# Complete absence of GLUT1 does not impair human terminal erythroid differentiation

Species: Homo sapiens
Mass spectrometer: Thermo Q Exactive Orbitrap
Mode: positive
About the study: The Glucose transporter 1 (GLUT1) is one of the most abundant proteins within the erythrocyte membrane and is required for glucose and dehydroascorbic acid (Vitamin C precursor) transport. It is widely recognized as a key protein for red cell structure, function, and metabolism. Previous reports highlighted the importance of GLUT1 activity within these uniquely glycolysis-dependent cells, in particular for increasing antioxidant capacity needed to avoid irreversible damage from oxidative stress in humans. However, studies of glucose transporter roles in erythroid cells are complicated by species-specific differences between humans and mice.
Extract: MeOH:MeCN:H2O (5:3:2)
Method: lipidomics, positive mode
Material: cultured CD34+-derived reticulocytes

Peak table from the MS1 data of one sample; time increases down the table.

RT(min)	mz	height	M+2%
4.49	283.1902	2.8e4	-
4.49	139.0390	2.7e4	-
4.49	208.1333	2.7e4	-
4.49	464.9523	2.7e4	-
4.49	244.1543	2.6e4	-
4.49	358.2201	2.4e4	-
4.49	259.1903	2.3e4	-
4.49	212.1645	2.1e4	-
4.51	274.2740	5.6e4	-
4.51	151.0965	2.7e4	-
4.54	195.1017	4.6e4	-
4.54	394.2433	3.5e4	-
4.54	177.0910	3.2e4	-
4.54	281.1382	3.2e4	-
4.54	288.2532	3.1e4	-
4.54	468.3898	3.0e4	-
4.54	332.1701	2.9e4	-
4.54	132.1430	2.8e4	-
4.54	153.0546	2.7e4	-
4.54	357.1909	2.7e4	-
4.54	383.2211	2.6e4	-
4.54	225.1850	2.4e4	-
4.54	159.0417	2.4e4	-
4.54	272.1855	2.3e4	-
4.54	311.2216	2.2e4	-
4.56	288.0658	7.4e4	-
4.56	318.1911	5.5e4	-
4.56	214.1438	3.9e4	-
4.56	364.1965	2.5e4	-
4.56	199.0174	2.5e4	-
4.56	313.2371	2.3e4	-
4.58	218.0099	3.5e4	-
4.58	401.1956	2.7e4	-
4.58	182.1176	2.6e4	-
4.58	236.1644	2.6e4	-
4.58	329.1594	2.3e4	-
4.58	252.0196	2.1e4	-
4.60	376.2315	4.9e4	-
4.60	274.1648	4.4e4	-
4.60	269.1747	4.2e4	-
4.60	538.3169	3.7e4	-
4.60	390.2121	3.4e4	-
4.60	155.0702	3.0e4	-
4.60	241.1070	2.5e4	-
4.60	198.1125	2.4e4	-
4.60	277.1798	2.4e4	-
4.62	204.0197	1.3e5	-
4.62	212.0373	1.0e5	-
4.62	290.1597	1.0e5	-
4.62	179.1067	6.5e4	-
4.62	248.0506	5.2e4	-
4.62	230.0239	4.7e4	-
4.62	436.3414	4.5e4	-
4.62	415.2110	4.5e4	-
4.62	181.0859	4.5e4	-
4.62	255.1591	4.2e4	-
4.62	225.1485	4.1e4	-
4.62	209.1132	3.9e4	-
4.62	149.0961	3.1e4	-
4.62	202.1801	3.0e4	-
4.62	265.2162	2.8e4	-
4.62	420.3320	2.7e4	-
4.62	302.1962	2.7e4	-
4.62	321.2059	2.6e4	-
4.62	213.1848	2.3e4	-
4.62	267.1225	2.2e4	-
4.65	480.3223	5.3e4	-
4.65	213.1485	5.2e4	-
4.65	231.0683	5.1e4	-
4.65	230.2478	4.3e4	-
4.65	392.2281	3.9e4	-
4.65	239.1641	3.6e4	-
4.65	309.1696	2.9e4	-
4.65	180.1383	2.6e4	-
4.67	336.2015	4.6e4	-
4.67	170.1651	4.4e4	-
4.67	464.3732	3.2e4	-
4.67	292.1753	3.2e4	-
4.67	339.1802	2.9e4	-
4.67	193.0860	2.5e4	-
4.69	193.0064	1.3e5	-
4.69	169.0859	1.3e5	-
4.69	170.1539	1.2e5	-
4.69	192.1098	9.9e4	-
4.69	184.1696	9.2e4	-
4.69	209.2011	8.1e4	-
4.69	137.0961	7.9e4	-
4.69	437.2377	6.9e4	-
4.69	163.0753	6.5e4	-
4.69	135.0837	6.1e4	-
4.69	198.1489	6.1e4	-
4.69	190.1074	5.9e4	-
4.69	141.0910	5.5e4	-
4.69	196.1333	4.6e4	-
4.69	156.1383	4.6e4	-
4.69	223.0966	4.5e4	-
4.69	702.3995	4.1e4	-
4.69	182.1904	3.8e4	-
4.69	181.1699	3.7e4	-
4.69	222.1489	3.1e4	-
4.69	433.0046	3.0e4	-
4.69	179.1430	2.9e4	-
4.69	506.0821	2.8e4	-
4.69	422.2534	2.8e4	-
4.69	235.1328	2.8e4	-
4.69	309.2060	2.8e4	-
4.69	216.1231	2.7e4	-
4.69	231.1591	2.6e4	-
4.69	136.9401	2.6e4	-
4.69	273.1331	2.6e4	-
4.69	314.1467	2.6e4	-
4.69	404.2278	2.5e4	-
4.69	194.1540	2.5e4	-
4.69	327.1802	2.4e4	-
4.69	376.1866	2.3e4	-
4.71	265.1433	6.8e4	-
4.71	202.0924	6.5e4	-
4.71	430.2588	6.1e4	-
4.71	215.1279	5.3e4	-
4.71	199.0965	4.4e4	-
4.71	471.0885	4.2e4	-
4.71	245.0562	3.1e4	-
4.71	205.1224	3.0e4	-
4.71	346.1859	2.9e4	-
4.71	152.0706	2.8e4	-
4.71	234.1335	2.8e4	-
4.71	316.2119	2.5e4	-
4.71	570.4564	2.3e4	-
4.73	470.0902	4.9e4	-
4.73	435.1417	4.3e4	-
4.73	734.3894	3.1e4	-
4.75	225.2091	1.7e5	-
4.75	239.2248	9.1e4	-
4.75	256.1841	8.5e4	-
4.75	678.3632	6.8e4	-
4.75	469.0923	6.3e4	-
4.75	332.3311	5.1e4	-
4.75	227.2062	4.9e4	-
4.75	298.3469	3.8e4	-
4.75	213.1906	3.7e4	-
4.75	326.3780	3.3e4	-
4.75	164.0918	2.8e4	-
4.78	263.1601	1.4e5	-
4.78	236.0725	1.4e5	-
4.78	206.9920	1.3e5	-
4.78	211.1935	1.1e5	-
4.78	226.0228	1.1e5	-
4.78	180.1019	1.0e5	-
4.78	255.1034	8.3e4	-
4.78	279.1846	6.2e4	-
4.78	263.0915	5.7e4	-
4.78	218.0699	4.8e4	-
4.78	175.9546	4.6e4	-
4.78	451.1193	4.6e4	-
4.78	166.0863	4.4e4	-
4.78	304.2998	4.4e4	-
4.78	244.0606	4.4e4	-
4.78	277.2848	4.2e4	-
4.80	180.0454	1.6e5	-
4.80	279.1481	1.5e5	-
4.80	216.0531	1.4e5	-
4.80	221.2224	1.4e5	-
4.80	200.0958	1.3e5	-
4.80	219.1269	1.2e5	-
4.80	217.1113	1.2e5	-
4.80	158.9725	1.2e5	-
4.80	159.0328	1.1e5	-
4.80	217.0117	9.7e4	-
4.80	216.9813	9.2e4	-
4.80	260.1537	9.2e4	-
4.80	211.0124	9.2e4	-
4.80	179.0478	8.0e4	-
4.80	237.0633	7.3e4	-
4.80	241.0861	7.2e4	-
4.80	215.9834	7.1e4	-
4.80	236.0122	6.9e4	-
4.80	172.9757	6.4e4	-
4.80	368.4253	6.0e4	-
4.80	236.0426	4.6e4	-
4.80	177.0435	4.5e4	-
4.80	174.9568	4.4e4	-
4.80	185.0076	3.6e4	-
4.80	176.9831	2.8e4	-
4.80	327.2718	2.2e4	-
4.82	202.9942	1.2e5	-
4.82	160.0066	1.0e5	-
4.82	143.9810	8.7e4	-
4.82	157.9909	8.5e4	-
4.82	159.9700	8.4e4	-
4.82	142.9912	8.2e4	-
4.82	176.9968	7.8e4	-
4.82	175.9853	7.1e4	-
4.82	216.0168	6.5e4	-
4.82	184.0178	6.3e4	-
4.82	380.1832	5.9e4	-
4.82	398.1939	5.3e4	-
4.82	127.1231	5.1e4	-
4.82	616.1766	3.8e4	-
4.84	215.2232	1.5e5	-
4.84	202.2278	1.4e5	-
